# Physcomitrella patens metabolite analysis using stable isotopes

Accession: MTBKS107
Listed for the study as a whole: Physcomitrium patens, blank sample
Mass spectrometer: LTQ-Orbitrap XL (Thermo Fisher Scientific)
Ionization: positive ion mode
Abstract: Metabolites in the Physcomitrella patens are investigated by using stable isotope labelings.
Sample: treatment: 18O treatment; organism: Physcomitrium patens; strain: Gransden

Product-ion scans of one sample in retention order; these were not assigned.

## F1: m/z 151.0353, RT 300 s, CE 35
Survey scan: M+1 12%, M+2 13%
109.967   100; 127.927   6; 133.089   4

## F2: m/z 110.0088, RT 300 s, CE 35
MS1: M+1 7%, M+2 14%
66.026   100; 82.090   39

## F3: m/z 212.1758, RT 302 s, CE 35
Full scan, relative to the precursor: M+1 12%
72.081   8; 124.073   22; 126.122   23; 127.101   4; 141.094   35; 143.167   51; 169.143   3; 192.984   6; 194.092   8; 195.155   100; 196.190   11

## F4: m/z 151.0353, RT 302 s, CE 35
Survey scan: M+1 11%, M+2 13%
89.062   4; 109.999   100; 128.023   7; 133.074   5

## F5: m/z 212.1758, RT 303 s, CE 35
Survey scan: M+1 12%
88.086   5; 124.106   9; 125.053   16; 126.116   8; 127.100   13; 141.107   16; 142.167   23; 143.155   16; 195.097   22; 196.175   100

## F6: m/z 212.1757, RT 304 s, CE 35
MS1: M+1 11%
124.167   23; 141.129   32; 142.163   4; 143.124   50; 169.154   4; 192.996   5; 194.151   6; 195.153   100; 196.213   12

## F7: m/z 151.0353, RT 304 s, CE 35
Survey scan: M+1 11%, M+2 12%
89.119   4; 109.985   100; 128.044   6; 133.141   6

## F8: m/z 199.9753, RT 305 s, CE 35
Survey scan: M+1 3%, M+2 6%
158.947   100; 176.845   3

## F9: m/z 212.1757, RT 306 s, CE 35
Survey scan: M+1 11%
88.099   6; 124.102   8; 125.064   13; 126.112   10; 127.167   13; 141.142   13; 142.166   22; 143.138   18; 169.127   3; 195.134   22; 196.178   100

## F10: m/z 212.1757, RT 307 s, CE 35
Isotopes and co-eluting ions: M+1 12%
124.089   22; 126.148   26; 127.172   4; 141.104   32; 142.106   3; 143.161   51; 144.112   5; 169.221   4; 193.000   6; 194.112   8; 195.189   100; 196.195   11

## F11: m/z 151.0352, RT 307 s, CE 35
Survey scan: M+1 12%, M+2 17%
89.067   6; 110.013   100; 127.967   7; 133.107   8

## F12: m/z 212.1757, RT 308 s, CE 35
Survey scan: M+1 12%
124.080   8; 125.131   12; 126.146   9; 127.167   13; 141.116   14; 142.105   24; 143.085   17; 169.221   3; 195.125   32; 196.202   100
